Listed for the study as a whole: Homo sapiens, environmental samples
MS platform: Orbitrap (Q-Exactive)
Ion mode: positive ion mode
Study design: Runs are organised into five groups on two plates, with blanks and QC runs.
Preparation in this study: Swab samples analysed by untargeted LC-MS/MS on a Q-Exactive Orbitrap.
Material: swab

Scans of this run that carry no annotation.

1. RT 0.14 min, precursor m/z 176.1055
[135.079:100], [176.108:70], [134.073:47], [82.053:37], [88.023:31], [108.070:23], [95.062:15], [94.054:13], [131.087:8], [134.062:7],
[83.062:6], [159.082:6], [149.097:6], [91.056:6], [161.083:5], [150.056:5], [93.046:5], [149.062:5]

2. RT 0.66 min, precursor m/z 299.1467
[169.052:100], [181.052:65], [85.030:54], [151.041:49], [101.061:49], [89.061:44], [167.072:41], [201.046:39], [139.041:36], [87.045:29],
[187.109:29], [95.050:23], [173.013:22], [99.045:19], [120.082:18], [255.057:17], [281.138:16], [97.030:16]

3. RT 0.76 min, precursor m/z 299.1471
[299.145:100], [181.052:6], [187.031:6], [167.072:4], [151.040:4], [139.040:3], [255.056:3], [187.109:3], [283.171:2], [95.050:2],
[241.107:2], [273.066:2], [215.060:2], [89.061:2], [215.026:2], [116.072:2], [99.045:2], [140.145:2]

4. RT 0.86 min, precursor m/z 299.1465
[187.028:100], [205.042:56], [273.069:56], [281.140:44], [191.024:42], [276.000:37], [167.072:27], [187.109:25], [89.061:24], [116.072:22],
[169.019:22], [241.108:22], [255.055:21], [99.045:21], [215.060:21], [86.098:20], [183.115:20], [189.045:19]

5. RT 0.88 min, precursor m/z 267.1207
[209.079:100], [136.064:43], [99.046:41], [244.889:39], [89.061:35], [169.052:35], [249.090:29], [216.894:19], [167.072:18], [205.992:18],
[197.014:18], [243.969:17], [251.130:16], [133.087:16], [101.061:15], [183.016:15], [251.093:14], [95.050:14]

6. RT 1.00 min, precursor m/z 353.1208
[353.121:100], [217.078:8], [85.029:4], [120.082:4], [125.097:4], [199.066:3], [143.108:3], [213.046:3], [242.137:2], [109.066:2],
[155.140:2]

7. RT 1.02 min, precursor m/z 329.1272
[217.075:100], [205.038:75], [187.028:75], [199.064:57], [329.132:57], [311.116:52], [313.132:24], [235.089:10], [125.098:10], [169.020:10],
[312.124:9], [161.051:8], [188.033:6], [107.087:5], [116.072:5], [217.121:5], [206.045:4], [143.108:4]

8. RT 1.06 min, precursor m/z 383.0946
[383.094:100], [185.042:19], [221.042:13], [120.082:3], [127.040:1], [140.069:1], [186.047:1], [184.076:1], [114.092:1], [85.029:1],
[181.051:1], [252.075:1], [104.108:1], [136.077:1], [269.057:1], [110.949:1], [103.040:1], [144.088:1]

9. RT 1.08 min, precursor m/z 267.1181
[166.086:100], [120.081:72], [209.082:20], [167.092:13], [221.131:12], [114.092:11], [249.090:7], [162.093:7], [99.045:7], [109.066:7],
[191.109:7], [245.037:7], [95.050:7], [125.061:6], [136.063:6], [249.127:6], [244.890:5], [187.030:5]

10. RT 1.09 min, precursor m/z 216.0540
[216.058:100], [84.961:42], [194.947:19], [188.062:17], [198.047:14], [194.080:10], [95.051:9], [102.972:8], [189.046:8], [153.093:7],
[206.073:6], [125.098:6], [111.082:5], [109.066:5], [155.073:5], [81.071:4], [135.082:4], [99.046:4]

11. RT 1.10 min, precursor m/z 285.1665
[285.166:100], [182.154:11], [89.060:5], [239.153:5], [116.072:5], [127.088:5], [133.088:5], [184.172:4], [267.161:4], [130.099:3],
[228.162:3], [99.045:3], [217.077:2], [86.098:2], [241.077:2], [240.155:1], [95.050:1], [203.061:1]

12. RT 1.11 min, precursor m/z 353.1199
[353.120:100], [114.093:6], [216.057:3], [120.082:2], [123.045:2], [267.196:2], [291.709:1], [174.048:1]

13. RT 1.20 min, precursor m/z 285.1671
[182.154:100], [116.072:48], [184.172:43], [228.163:42], [259.089:39], [267.160:36], [173.095:36], [86.097:26], [99.045:19], [241.077:18],
[203.062:18], [109.066:16], [215.062:16], [127.088:16], [89.061:15], [267.127:15], [114.104:14], [130.099:13]

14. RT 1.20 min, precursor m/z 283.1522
[283.156:100], [215.062:8], [89.060:8], [239.153:7], [225.114:6], [265.147:6], [133.087:6], [243.058:5], [99.045:4], [121.030:4],
[95.050:4], [109.066:2], [225.076:2], [267.160:2], [265.112:2], [239.130:2], [95.087:2], [267.124:2]

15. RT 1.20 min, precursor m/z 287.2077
[287.207:100], [182.154:48], [271.118:34], [230.081:25], [184.172:20], [127.041:20], [123.046:19], [212.074:19], [261.059:19], [228.163:17],
[143.120:16], [130.099:16], [135.046:16], [189.129:15], [109.066:14], [158.094:13], [116.072:11], [86.097:11]

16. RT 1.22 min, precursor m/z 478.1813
[159.079:100], [176.106:88], [303.086:21], [113.073:11], [160.082:10], [151.041:10], [115.088:6], [177.108:4], [139.041:3], [151.077:3],
[284.745:3], [411.796:2], [123.045:2]

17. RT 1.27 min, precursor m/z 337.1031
[184.172:100], [181.085:35], [120.082:21], [84.082:18], [86.098:17], [329.790:16], [157.100:14]

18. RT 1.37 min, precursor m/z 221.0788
[221.079:100], [178.125:17], [171.128:17], [105.071:13], [119.051:13], [84.961:13], [109.066:12], [95.050:11], [99.045:11], [81.071:11],
[123.082:10], [97.029:10], [179.071:10], [163.077:10], [199.030:9], [137.061:9], [181.087:9], [167.108:9]

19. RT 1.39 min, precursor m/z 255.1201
[223.097:100], [84.961:99], [99.045:91], [237.115:90], [95.050:89], [239.129:64], [232.930:62], [109.066:61], [193.089:59], [81.071:56],
[93.071:55], [123.082:37], [95.086:37], [97.066:36], [250.942:36], [137.061:35], [219.103:35], [123.045:35]

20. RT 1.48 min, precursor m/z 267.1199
[267.120:100], [245.011:8], [123.046:4], [99.046:4], [209.082:3], [109.066:3], [121.086:2], [123.082:2], [147.082:2], [93.071:2],
[95.051:2], [120.082:2], [167.072:2], [255.055:2], [95.087:2], [244.888:2], [81.071:1], [139.041:1]

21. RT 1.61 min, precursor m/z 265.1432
[175.075:100], [135.080:87], [203.106:70], [247.132:67], [187.112:62], [119.086:58], [201.127:56], [161.096:54], [175.111:52], [165.091:49],
[159.117:47], [159.080:46], [229.122:45], [147.080:44], [105.070:44], [95.050:39], [121.065:37], [217.122:35]

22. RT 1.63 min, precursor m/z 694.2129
[139.039:100], [283.060:28], [287.054:24], [301.070:19], [439.101:19], [299.055:14], [421.092:14], [591.150:10], [259.060:9], [179.037:9],
[163.041:8], [140.043:8], [271.064:7], [440.109:6], [245.048:6], [123.045:5], [422.102:5], [284.068:5]

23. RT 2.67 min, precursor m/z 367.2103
[367.209:100], [236.139:87], [218.129:36], [237.142:9], [349.200:6], [148.050:5], [99.044:4], [219.132:4], [309.166:3], [315.086:2],
[109.065:2], [137.060:2], [251.125:2], [123.081:2]

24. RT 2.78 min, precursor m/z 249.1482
[249.151:100], [191.106:34], [231.137:29], [123.081:28], [109.065:28], [189.127:27], [133.101:27], [99.044:25], [125.096:25], [159.080:25],
[149.096:24], [107.086:24], [145.101:23], [131.087:22], [93.070:21], [135.080:21], [111.081:20], [187.075:19]

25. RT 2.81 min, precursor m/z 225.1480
[207.138:100], [225.146:59], [99.044:33], [137.096:30], [149.096:23], [167.107:19], [109.101:18], [123.081:18], [208.141:17], [189.127:15],
[107.086:14], [121.101:13], [109.065:13], [119.086:12], [133.101:12], [189.091:12], [95.086:12], [125.096:12]

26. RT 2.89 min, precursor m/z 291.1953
[127.112:100], [99.045:83], [123.081:80], [139.039:70], [107.086:66], [125.096:63], [149.096:61], [95.086:60], [109.065:53], [93.070:52],
[147.117:51], [135.081:51], [121.101:50], [163.112:50], [155.107:50], [123.044:49], [133.101:47], [145.101:46]

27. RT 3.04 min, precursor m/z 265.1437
[265.142:100], [99.045:44], [249.152:37], [109.065:33], [233.115:33], [123.081:30], [95.050:29], [231.138:27], [191.106:26], [205.122:26],
[93.070:25], [119.086:25], [249.116:25], [167.107:24], [107.086:23], [145.101:23], [209.117:22], [161.098:22]

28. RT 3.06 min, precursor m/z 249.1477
[249.150:100], [191.106:22], [159.080:22], [131.086:22], [93.070:21], [145.101:21], [99.044:20], [107.086:20], [109.065:19], [123.081:19],
[85.065:19], [187.075:17], [105.070:16], [81.070:16], [149.096:15], [231.138:15], [95.086:15], [121.101:14]

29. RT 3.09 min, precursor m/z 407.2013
[407.202:100], [251.125:10], [389.192:9], [125.096:9], [99.044:8], [109.065:8], [123.081:7], [95.051:7], [107.086:6], [149.096:5],
[135.080:5], [95.086:5], [93.070:5], [165.091:5], [81.070:5], [335.182:5], [167.070:5], [153.091:5]

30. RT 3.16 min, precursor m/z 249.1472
[249.150:100], [93.070:22], [99.044:20], [85.065:20], [133.101:19], [123.081:19], [109.065:19], [105.070:16], [107.086:16], [175.112:15],
[131.086:14], [81.071:14], [135.081:13], [191.106:13], [145.101:12], [149.096:12], [121.065:12], [163.112:12]

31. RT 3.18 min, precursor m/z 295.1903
[133.065:100], [109.065:99], [125.096:90], [209.120:87], [99.044:83], [167.107:82], [111.081:79], [153.091:79], [107.086:78], [277.184:74],
[295.194:74], [93.070:70], [95.086:67], [211.078:66], [127.076:65], [123.081:65], [125.060:60], [237.091:60]

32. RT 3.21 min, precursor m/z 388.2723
[99.045:100], [107.086:95], [125.096:94], [109.065:93], [123.081:68], [95.050:68], [121.101:63], [183.102:60], [149.096:59], [93.070:57],
[127.075:56], [325.207:56], [307.190:55], [163.112:55], [111.081:53], [181.050:53], [143.107:53], [109.102:52]

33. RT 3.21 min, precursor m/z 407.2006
[99.044:100], [335.183:93], [109.065:92], [389.201:82], [123.081:74], [107.086:72], [125.096:71], [95.050:71], [95.086:66], [251.130:57],
[165.091:56], [93.070:52], [119.087:52], [153.093:51], [181.050:50], [201.127:48], [83.050:48], [81.070:47]

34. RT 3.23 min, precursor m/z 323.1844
[323.182:100], [99.044:16], [181.049:15], [109.065:12], [123.081:12], [163.112:10], [135.080:10], [107.086:10], [85.065:9], [121.101:9],
[95.050:9], [153.091:9], [305.179:9], [95.086:9], [93.070:8], [97.065:8], [137.098:8], [161.096:8]

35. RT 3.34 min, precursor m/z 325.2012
[99.044:100], [107.086:85], [123.081:82], [109.066:71], [125.096:70], [93.070:70], [95.086:69], [127.112:66], [133.101:62], [325.204:58],
[209.153:57], [81.070:55], [119.087:52], [151.112:49], [95.050:47], [109.101:47], [83.050:46], [121.103:45]

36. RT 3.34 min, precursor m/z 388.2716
[125.096:100], [181.049:97], [99.045:89], [167.070:77], [143.107:76], [137.060:74], [107.086:73], [291.195:73], [109.065:61], [209.081:49],
[163.112:48], [123.081:47], [273.185:47], [135.081:47], [177.055:44], [81.070:44], [95.050:43], [83.050:43]

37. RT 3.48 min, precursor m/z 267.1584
[267.162:100], [99.044:85], [107.086:65], [249.148:65], [121.101:63], [123.081:61], [95.086:59], [109.065:54], [181.122:52], [209.120:51],
[231.138:47], [97.065:46], [93.070:45], [85.065:44], [111.081:42], [81.070:40], [133.103:40], [163.112:38]

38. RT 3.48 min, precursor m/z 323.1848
[323.182:100], [86.097:59], [135.080:50], [123.082:41], [91.055:40], [99.044:39], [93.070:37], [109.065:37], [107.086:36], [95.050:32],
[125.096:31], [83.050:31], [95.086:31], [153.091:29], [233.166:29], [149.098:28], [81.070:28], [99.081:28]

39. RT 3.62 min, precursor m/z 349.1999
[349.198:100], [99.044:10], [183.101:8], [333.205:8], [175.073:8], [107.086:7], [109.065:7], [293.174:7], [149.096:6], [95.086:6],
[93.070:6], [125.096:6], [209.117:6], [123.081:5], [233.115:5], [315.195:5], [165.091:5], [101.060:5]

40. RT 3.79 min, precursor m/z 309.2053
[125.096:100], [309.209:98], [291.200:96], [99.044:93], [107.086:90], [123.081:77], [127.112:76], [93.070:72], [109.101:71], [95.086:69],
[99.081:63], [205.122:60], [121.101:60], [149.096:58], [275.205:55], [133.101:53], [109.065:52], [81.070:51]

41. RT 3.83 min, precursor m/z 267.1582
[267.157:100], [107.086:46], [99.044:42], [81.070:40], [93.070:39], [121.101:38], [95.086:38], [209.117:34], [123.081:34], [249.148:33],
[85.065:31], [109.065:30], [149.096:29], [231.138:28], [133.101:26], [125.096:25], [109.101:24], [111.081:24]

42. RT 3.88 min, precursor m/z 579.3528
[579.352:100], [463.268:9], [167.070:8], [125.098:7], [521.311:7], [89.060:6], [123.081:6], [437.253:6], [181.049:5], [137.060:5],
[99.045:5], [81.071:5], [561.344:5], [191.070:5], [95.051:5], [109.066:5], [97.066:4], [165.093:4]

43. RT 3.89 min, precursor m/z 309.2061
[99.044:100], [125.096:67], [107.086:61], [99.081:59], [123.081:57], [291.200:56], [309.209:51], [95.086:50], [93.070:48], [293.215:43],
[151.112:43], [149.096:42], [119.086:41], [135.080:40], [109.065:39], [109.101:38], [81.070:38], [121.101:38]

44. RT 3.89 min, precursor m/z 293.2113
[107.086:100], [95.086:92], [151.112:86], [99.044:77], [275.205:74], [81.070:73], [293.215:72], [93.070:70], [123.081:70], [149.096:69],
[125.096:64], [147.117:63], [109.102:63], [121.101:62], [277.220:60], [119.086:58], [105.070:58], [91.055:58]

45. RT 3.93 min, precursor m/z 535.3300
[535.328:100], [125.096:8], [309.167:7], [137.060:7], [477.284:6], [419.243:5], [107.086:5], [517.321:5], [335.182:5], [251.125:4],
[167.070:4], [109.065:4], [93.070:3], [81.070:3], [123.081:3], [95.050:3], [149.096:3], [227.126:3]

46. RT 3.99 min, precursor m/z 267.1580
[267.157:100], [245.069:36], [99.044:35], [249.148:34], [93.070:32], [81.070:31], [209.117:30], [95.086:28], [107.086:28], [135.117:28],
[231.138:26], [85.066:26], [123.082:26], [109.029:24], [109.066:23], [191.106:21], [111.081:20], [263.080:20]

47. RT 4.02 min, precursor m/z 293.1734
[293.178:100], [107.086:62], [95.086:58], [99.044:56], [93.070:56], [149.096:52], [123.081:52], [133.101:45], [127.112:45], [81.070:45],
[147.117:44], [119.086:44], [275.205:44], [99.081:42], [151.112:41], [121.101:39], [109.065:39], [109.101:39]

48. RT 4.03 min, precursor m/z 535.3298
[535.328:100], [137.060:7], [125.096:6], [335.183:6], [107.086:6], [517.321:5], [477.284:5], [251.125:5], [109.065:5], [309.166:5],
[419.242:4], [123.081:4], [81.070:4], [135.081:4], [133.101:4], [99.044:4], [95.050:3], [95.086:3]

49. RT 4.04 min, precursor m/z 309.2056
[107.086:100], [99.044:96], [291.200:95], [95.086:84], [125.096:82], [123.081:81], [93.070:79], [309.209:78], [99.081:75], [81.070:74],
[245.069:70], [121.101:67], [119.087:64], [293.216:63], [151.112:61], [109.066:61], [109.102:61], [275.205:50]

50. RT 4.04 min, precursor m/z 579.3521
[579.352:100], [125.098:11], [463.268:9], [107.087:8], [437.251:8], [167.070:7], [521.310:6], [81.070:6], [123.081:6], [99.044:6],
[109.065:6], [363.216:5], [379.206:5], [95.050:5], [93.071:5], [97.102:5], [123.044:5], [149.098:5]

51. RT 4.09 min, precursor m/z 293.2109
[151.112:100], [95.050:83], [209.117:77], [95.086:61], [107.086:53], [275.205:52], [93.070:50], [99.081:49], [149.096:46], [163.112:46],
[123.081:42], [121.101:42], [109.102:42], [119.086:42], [81.070:40], [147.117:36], [133.101:35], [127.112:35]

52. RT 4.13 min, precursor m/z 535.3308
[535.328:100], [125.096:8], [477.283:8], [419.242:7], [184.073:7], [107.086:7], [99.044:6], [335.182:6], [137.060:6], [227.127:6],
[95.086:6], [393.225:5], [309.166:5], [123.081:5], [93.070:5], [109.102:5], [109.065:5], [121.101:5]

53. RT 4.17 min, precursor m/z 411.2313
[411.235:100], [240.159:24], [125.096:23], [107.086:21], [95.086:20], [99.044:19], [109.101:18], [93.070:17], [81.070:15], [123.081:15],
[121.101:14], [109.066:14], [135.080:13], [149.098:12], [95.050:10], [163.112:10], [155.107:10], [119.086:9]

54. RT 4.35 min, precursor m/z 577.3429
[125.096:100], [213.111:71], [107.086:67], [363.220:59], [463.266:57], [227.127:56], [95.086:56], [189.115:56], [109.101:55], [111.081:53],
[81.070:51], [99.044:49], [231.126:47], [175.099:47], [83.050:47], [123.081:46], [97.102:46], [95.049:45]

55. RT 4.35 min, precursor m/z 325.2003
[95.086:100], [107.086:94], [99.044:83], [81.070:82], [125.096:79], [93.070:77], [109.065:76], [83.050:71], [109.101:70], [123.081:70],
[99.081:69], [325.205:65], [289.185:63], [307.195:58], [97.065:56], [137.098:55], [121.102:52], [135.081:51]

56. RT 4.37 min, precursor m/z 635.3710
[227.127:100], [125.096:97], [189.112:95], [635.378:74], [415.232:53], [97.102:52], [413.216:39], [245.138:37], [107.086:27], [583.310:22],
[123.081:21], [121.101:21], [151.075:21], [149.096:21], [397.222:20], [369.227:19], [153.091:19], [81.070:18]

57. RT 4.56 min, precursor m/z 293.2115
[177.164:100], [107.086:93], [125.096:92], [121.101:81], [95.086:71], [293.216:69], [151.112:69], [275.205:68], [81.070:63], [93.071:57],
[123.081:56], [95.051:52], [109.101:47], [133.101:45], [119.087:44], [149.096:41], [135.119:39], [99.081:38]

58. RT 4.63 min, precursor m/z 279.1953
[125.060:100], [279.199:98], [95.086:91], [81.070:75], [109.101:63], [93.070:62], [107.086:54], [121.101:50], [149.023:46], [135.117:45],
[127.112:44], [111.117:41], [99.081:40], [109.065:40], [149.133:40], [165.091:39], [105.070:38], [133.101:35]

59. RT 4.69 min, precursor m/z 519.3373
[519.334:100], [125.096:12], [107.086:11], [95.086:10], [109.101:9], [81.070:8], [93.070:7], [121.101:6], [133.101:6], [119.086:6],
[99.045:6], [123.081:6], [163.112:6], [149.096:6], [109.065:6], [111.081:6], [191.106:5], [95.050:5]

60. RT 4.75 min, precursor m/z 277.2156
[95.086:100], [81.070:79], [93.070:74], [121.101:74], [107.086:72], [105.070:68], [149.023:59], [109.101:59], [133.101:53], [119.086:51],
[135.117:51], [91.056:50], [109.065:49], [233.133:42], [147.117:41], [145.103:36], [163.112:35], [149.135:34]

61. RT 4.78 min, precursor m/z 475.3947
[240.232:100], [241.235:18], [236.168:15], [475.392:14], [149.060:7], [107.086:4], [95.086:4], [109.101:4], [237.170:3], [125.096:3],
[93.070:2], [81.070:2], [123.081:2], [183.174:2], [249.109:2], [102.092:2], [121.101:2], [163.111:2]

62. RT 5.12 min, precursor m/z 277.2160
[93.070:100], [107.086:79], [135.117:78], [121.101:78], [95.086:76], [81.070:72], [109.101:53], [133.101:46], [149.132:40], [79.055:40],
[165.055:39], [149.023:35], [119.086:35], [105.070:33], [147.117:32], [151.112:30], [221.117:29], [91.055:26]

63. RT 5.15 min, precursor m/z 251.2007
[95.086:100], [81.070:82], [99.081:79], [135.117:77], [251.204:74], [109.101:63], [107.086:59], [93.070:51], [121.101:46], [133.101:37],
[123.117:33], [235.205:31], [147.117:31], [191.179:31], [217.195:29], [119.086:29], [85.065:29], [83.086:29]

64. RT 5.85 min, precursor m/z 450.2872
[325.271:100], [326.274:24], [369.297:10], [370.300:7], [89.060:4], [133.086:3], [327.278:2]

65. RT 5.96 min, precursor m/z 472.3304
[89.060:100], [133.088:51], [195.123:40], [392.379:29], [347.322:24], [151.098:24], [391.349:24], [85.102:16], [126.104:10], [107.071:9],
[109.102:7], [90.064:7], [83.062:7], [81.071:6], [177.114:6], [134.090:6], [93.071:6], [128.083:5]

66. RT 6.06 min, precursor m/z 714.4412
[589.428:100], [590.432:40], [633.454:14], [634.458:11], [591.434:5], [635.460:3], [89.060:3]

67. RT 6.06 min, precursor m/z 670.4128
[545.402:100], [546.405:35], [589.428:28], [590.432:22], [89.060:7], [591.434:6], [547.408:4], [133.086:3]

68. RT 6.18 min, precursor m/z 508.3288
[383.313:100], [384.316:28], [428.342:14], [427.339:13], [89.060:5], [463.270:4], [133.086:4], [385.323:3], [429.348:2]

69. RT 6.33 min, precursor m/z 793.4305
[793.435:100], [559.418:24], [673.485:16], [85.077:13], [674.485:9], [603.440:7], [89.061:6], [560.433:6], [670.555:5], [714.584:5],
[133.087:3], [87.045:2], [87.093:2], [604.452:1], [131.082:1], [117.092:1], [661.301:1], [520.940:1]

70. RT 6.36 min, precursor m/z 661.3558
[661.357:100], [582.495:12], [471.365:11], [541.410:10], [133.088:7], [89.061:7], [85.077:6], [427.344:5], [112.088:5], [495.279:5],
[439.213:4], [542.416:2], [117.092:2], [607.398:2], [472.374:2], [551.333:2], [87.093:2], [177.114:2]

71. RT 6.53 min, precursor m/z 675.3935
[226.899:100], [98.985:30], [146.935:20], [228.900:7], [226.879:5], [485.386:4], [280.267:3], [555.431:2]

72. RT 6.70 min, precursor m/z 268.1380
[98.985:100], [195.123:54], [227.104:42], [89.061:38], [95.087:25], [186.080:23], [147.068:19], [200.095:19], [81.071:16], [161.084:14],
[133.087:14], [223.120:14], [110.072:12], [175.099:12], [228.236:12], [97.102:10], [109.103:10], [185.004:10]

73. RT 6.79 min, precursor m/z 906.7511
[906.760:100], [606.550:37], [95.086:30], [605.559:25], [604.547:24], [81.071:22], [121.103:18], [603.540:16], [97.102:16], [109.102:15],
[607.564:9], [83.087:9], [135.118:8], [85.102:7], [359.032:7], [355.076:6], [623.509:6], [175.135:6]

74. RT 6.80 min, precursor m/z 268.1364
[98.985:100], [195.126:76], [227.108:33], [268.135:32], [133.088:29], [223.121:28], [89.061:28], [229.122:26], [185.004:25], [95.087:20],
[81.071:12], [157.007:12], [147.068:12], [93.071:11], [177.114:11], [122.072:11], [228.128:10], [110.072:10]
